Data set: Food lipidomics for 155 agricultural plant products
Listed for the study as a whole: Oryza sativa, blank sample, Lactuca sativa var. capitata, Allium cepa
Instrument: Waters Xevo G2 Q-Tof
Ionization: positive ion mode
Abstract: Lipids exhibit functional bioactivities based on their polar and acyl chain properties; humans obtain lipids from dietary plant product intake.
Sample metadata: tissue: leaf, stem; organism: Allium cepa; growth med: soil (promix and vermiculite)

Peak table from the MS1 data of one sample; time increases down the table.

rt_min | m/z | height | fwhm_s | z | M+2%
8.70 | 679.631 | 4.5e2 | 6 | - | -
8.70 | 971.881 | 4.0e2 | 5 | - | -
8.70 | 191.178 | 3.9e2 | 8 | - | -
8.70 | 898.807 | 3.7e2 | 4 | - | -
8.70 | 1221.067 | 3.6e2 | 7 | - | -
8.70 | 167.037 | 3.4e2 | 6 | - | -
8.70 | 695.460 | 3.4e2 | 8 | - | -
8.70 | 453.367 | 3.3e2 | 3 | - | -
8.71 | 1020.882 | 1.2e3 | 5 | - | -
8.71 | 758.569 | 1.1e3 | 9 | - | -
8.71 | 149.931 | 1.1e3 | 8 | - | -
8.71 | 863.795 | 9.6e2 | 5 | 1 | -
8.71 | 709.733 | 6.6e2 | 3 | - | -
8.71 | 203.180 | 6.4e2 | 5 | - | -
8.71 | 665.590 | 5.9e2 | 4 | - | -
8.71 | 759.587 | 4.6e2 | 4 | - | -
8.71 | 783.574 | 3.9e2 | 5 | - | -
8.71 | 746.653 | 3.7e2 | 6 | - | -
8.71 | 716.528 | 3.1e2 | 10 | - | -
8.72 | 1039.703 | 1.3e3 | 5 | 1 | 108
8.72 | 365.317 | 1.2e3 | 6 | - | -
8.72 | 147.931 | 8.9e2 | 21 | - | -
8.72 | 803.737 | 7.2e2 | 7 | - | -
8.72 | 889.811 | 7.0e2 | 7 | - | -
8.72 | 866.783 | 3.8e2 | 5 | - | -
8.72 | 756.551 | 2.8e2 | 9 | - | -
8.73 | 690.508 | 1.3e3 | 7 | - | -
8.73 | 993.846 | 6.9e2 | 5 | - | -
8.73 | 1007.839 | 5.4e2 | 6 | - | -
8.73 | 953.879 | 4.8e2 | 4 | - | -
8.73 | 384.322 | 3.6e2 | 2 | - | -
8.73 | 784.579 | 3.3e2 | 10 | - | -
8.73 | 956.818 | 2.9e2 | 3 | - | -
8.73 | 907.513 | 2.8e2 | 3 | - | -
8.74 | 802.756 | 1.1e3 | 6 | - | -
8.74 | 1042.698 | 7.4e2 | 3 | 1 | -
8.74 | 1021.881 | 4.4e2 | 5 | - | -
8.74 | 217.198 | 3.9e2 | 5 | - | -
8.74 | 750.702 | 3.9e2 | 7 | - | -
8.75 | 1006.849 | 1.4e3 | 7 | - | -
8.75 | 747.622 | 9.2e2 | 5 | - | -
8.75 | 993.873 | 8.4e2 | 10 | - | -
8.75 | 171.150 | 4.7e2 | 4 | - | -
8.75 | 241.203 | 3.4e2 | 10 | - | -
8.75 | 954.866 | 2.7e2 | 5 | - | -
8.77 | 679.619 | 7.0e2 | 8 | - | -
8.77 | 996.863 | 4.9e2 | 7 | - | -
8.77 | 759.574 | 3.5e2 | 8 | - | -
8.77 | 826.801 | 3.0e2 | 3 | - | -
8.77 | 866.795 | 2.8e2 | 6 | - | -
8.77 | 1081.929 | 2.8e2 | 5 | - | -
8.78 | 994.870 | 1.3e3 | 7 | - | -
8.78 | 747.598 | 9.4e2 | 9 | - | -
8.78 | 892.845 | 8.3e2 | 4 | - | -
8.78 | 932.779 | 8.2e2 | 2 | - | -
8.78 | 190.960 | 7.2e2 | 4 | - | -
8.78 | 692.685 | 5.3e2 | 3 | - | -
8.78 | 1279.356 | 4.7e2 | 5 | 1 | -
8.78 | 1035.875 | 3.1e2 | 6 | - | -
8.79 | 1005.835 | 1.5e3 | 9 | - | -
8.79 | 712.486 | 3.3e2 | 6 | - | -
8.80 | 968.863 | 6.1e2 | 8 | - | -
8.80 | 715.521 | 3.8e2 | 2 | - | -
8.80 | 931.766 | 2.8e2 | 3 | - | -
8.80 | 967.833 | 1.2e3 | 5 | 1 | -
8.80 | 981.880 | 4.3e2 | 3 | - | -
8.80 | 383.359 | 4.2e2 | 5 | - | -
8.80 | 1056.705 | 4.0e2 | 5 | - | -
8.80 | 1221.044 | 3.0e2 | 7 | - | -
8.81 | 678.619 | 9.5e2 | 6 | - | -
8.81 | 871.714 | 6.9e2 | 5 | - | -
8.81 | 1055.688 | 5.9e2 | 8 | - | -
8.81 | 1025.859 | 4.7e2 | 5 | - | -
8.81 | 383.372 | 3.7e2 | 6 | - | -
8.81 | 964.695 | 2.8e2 | 2 | - | -
8.82 | 1022.886 | 9.0e2 | 8 | 1 | -
8.82 | 691.698 | 8.7e2 | 6 | - | -
8.82 | 855.747 | 8.4e2 | 4 | - | -
8.82 | 1023.918 | 6.4e2 | 6 | - | -
8.82 | 838.755 | 2.8e2 | 2 | - | -
8.82 | 695.483 | 2.8e2 | 6 | - | -
8.83 | 708.718 | 8.6e2 | 5 | 1 | -
8.83 | 995.899 | 7.0e2 | 4 | - | -
8.83 | 777.761 | 5.6e2 | 3 | - | -
8.83 | 967.861 | 5.6e2 | 3 | - | -
8.83 | 545.499 | 3.5e2 | 5 | - | -
8.83 | 890.805 | 3.2e2 | 6 | - | -
8.85 | 882.762 | 5.9e2 | 3 | 1 | -
8.85 | 919.857 | 4.4e2 | 4 | - | -
8.86 | 719.718 | 9.8e2 | 6 | - | -
8.86 | 190.960 | 8.4e2 | 5 | - | -
8.86 | 777.777 | 6.3e2 | 5 | - | -
8.86 | 895.537 | 5.5e2 | 4 | - | -
8.86 | 692.691 | 4.9e2 | 5 | - | -
8.86 | 392.278 | 4.3e2 | 7 | - | -
8.86 | 1006.905 | 3.7e2 | 4 | - | -
8.87 | 918.834 | 1.5e3 | 8 | 1 | -
8.87 | 722.739 | 8.6e2 | 4 | 1 | -
8.87 | 879.825 | 8.3e2 | 7 | - | -
8.87 | 720.733 | 6.9e2 | 5 | - | -
8.87 | 699.673 | 2.8e2 | 6 | - | -
8.87 | 391.285 | 1.5e3 | 15 | - | -
8.87 | 790.739 | 1.5e3 | 4 | 1 | -
8.87 | 688.493 | 4.7e2 | 7 | - | -
8.87 | 409.359 | 3.8e2 | 6 | - | -
8.87 | 946.856 | 3.2e2 | 7 | - | -
8.88 | 704.632 | 9.5e2 | 9 | - | -
8.88 | 188.958 | 7.2e2 | 10 | - | -
8.88 | 705.713 | 7.0e2 | 5 | - | -
8.88 | 783.578 | 4.0e2 | 5 | - | -
8.88 | 338.345 | 3.8e2 | 7 | - | -
8.88 | 904.853 | 3.5e2 | 7 | - | -
8.89 | 722.701 | 4.6e2 | 3 | - | -
8.89 | 890.822 | 3.3e2 | 3 | - | -
8.90 | 872.567 | 8.9e2 | 12 | - | -
8.90 | 881.762 | 8.3e2 | 8 | - | -
8.90 | 838.785 | 7.5e2 | 4 | - | -
8.90 | 190.957 | 5.1e2 | 4 | - | -
8.90 | 943.859 | 4.6e2 | 3 | - | -
8.90 | 720.727 | 4.3e2 | 4 | - | -
8.91 | 170.129 | 1.0e3 | 3 | - | -
8.91 | 147.931 | 9.4e2 | 6 | - | -
8.91 | 690.510 | 6.8e2 | 7 | - | -
8.91 | 1222.082 | 4.6e2 | 5 | - | -
8.91 | 118.087 | 3.8e2 | 16 | - | -
8.93 | 790.728 | 1.1e3 | 8 | - | -
8.93 | 803.767 | 3.5e2 | 3 | - | -
8.94 | 536.442 | 1.2e3 | 6 | - | -
8.94 | 667.612 | 7.7e2 | 4 | - | -
8.94 | 893.549 | 6.2e2 | 11 | 1 | -
8.94 | 167.035 | 4.5e2 | 7 | - | -
8.94 | 782.548 | 3.2e2 | 8 | - | -
8.94 | 666.621 | 1.6e3 | 3 | - | -
8.94 | 718.645 | 1.6e3 | 4 | - | -
8.94 | 871.570 | 1.5e3 | 8 | - | -
8.94 | 802.751 | 8.4e2 | 3 | - | -
8.94 | 893.535 | 6.8e2 | 12 | 1 | -
8.94 | 839.789 | 6.5e2 | 13 | - | -
8.94 | 944.848 | 5.0e2 | 6 | - | -
8.94 | 706.716 | 2.7e2 | 5 | 1 | -
8.95 | 722.741 | 9.3e2 | 3 | - | -
8.95 | 675.603 | 8.7e2 | 3 | - | -
8.95 | 952.825 | 8.2e2 | 8 | - | -
8.95 | 782.589 | 3.8e2 | 6 | - | -
8.95 | 695.464 | 3.4e2 | 6 | - | -
8.96 | 537.441 | 7.5e2 | 19 | 1 | -
8.96 | 803.742 | 6.6e2 | 2 | 1 | -
8.96 | 781.533 | 4.4e2 | 5 | - | -
8.96 | 370.361 | 3.3e2 | 8 | - | -
8.97 | 718.652 | 1.2e3 | 8 | 1 | -
8.97 | 1368.253 | 8.8e2 | 3 | - | -
8.97 | 697.599 | 7.9e2 | 3 | - | -
8.97 | 734.667 | 7.8e2 | 2 | - | -
8.97 | 1367.223 | 7.6e2 | 3 | - | -
8.97 | 170.125 | 5.3e2 | 5 | - | -
8.97 | 953.854 | 5.0e2 | 4 | - | -
8.97 | 1125.904 | 4.0e2 | 8 | - | -
8.97 | 782.578 | 3.6e2 | 3 | - | -
8.97 | 1341.220 | 3.0e2 | 3 | - | -
8.98 | 733.654 | 8.9e2 | 4 | - | -
8.98 | 881.616 | 5.5e2 | 5 | - | -
8.98 | 953.824 | 4.8e2 | 6 | - | -
8.98 | 705.719 | 4.6e2 | 2 | - | -
8.98 | 691.489 | 3.9e2 | 6 | - | -
8.99 | 190.953 | 6.6e2 | 4 | - | -
8.99 | 783.503 | 5.8e2 | 7 | - | -
8.99 | 562.533 | 5.2e2 | 5 | - | -
8.99 | 781.492 | 3.8e2 | 6 | - | -
8.99 | 906.834 | 3.8e2 | 4 | - | -
8.99 | 1221.053 | 3.0e2 | 12 | - | -
9.00 | 690.501 | 8.1e2 | 5 | - | -
9.00 | 740.732 | 6.1e2 | 4 | - | -
9.00 | 695.647 | 5.5e2 | 4 | - | -
9.00 | 697.580 | 4.4e2 | 2 | - | -
9.00 | 129.104 | 4.2e2 | 8 | - | -
9.00 | 795.703 | 3.7e2 | 5 | - | -
9.00 | 780.556 | 3.3e2 | 6 | - | -
9.00 | 688.469 | 3.3e2 | 2 | - | -
9.01 | 831.773 | 1.4e3 | 6 | 1 | -
9.01 | 698.592 | 7.0e2 | 5 | - | -
9.01 | 879.619 | 5.9e2 | 7 | - | -
9.01 | 1368.216 | 3.6e2 | 4 | - | -
9.01 | 713.561 | 3.0e2 | 2 | - | -
9.01 | 575.499 | 2.7e2 | 7 | - | -
9.02 | 864.796 | 1.0e3 | 8 | 1 | -
9.02 | 188.949 | 6.6e2 | 6 | - | -
9.02 | 716.531 | 6.1e2 | 2 | - | -
9.02 | 1032.820 | 5.8e2 | 6 | - | -
9.02 | 327.303 | 5.5e2 | 3 | - | -
9.02 | 882.632 | 3.6e2 | 5 | - | -
9.02 | 688.688 | 3.3e2 | 4 | - | -
9.02 | 782.527 | 2.9e2 | 4 | - | -
9.02 | 691.531 | 2.7e2 | 6 | - | -
9.03 | 1023.897 | 1.1e3 | 3 | 1 | -
9.03 | 881.608 | 4.7e2 | 7 | - | -
9.03 | 941.867 | 3.5e2 | 3 | - | -
9.03 | 1381.258 | 5.3e2 | 2 | - | -
9.03 | 711.605 | 4.5e2 | 2 | - | -
9.03 | 723.751 | 3.8e2 | 2 | - | -
9.03 | 880.825 | 3.1e2 | 4 | - | -
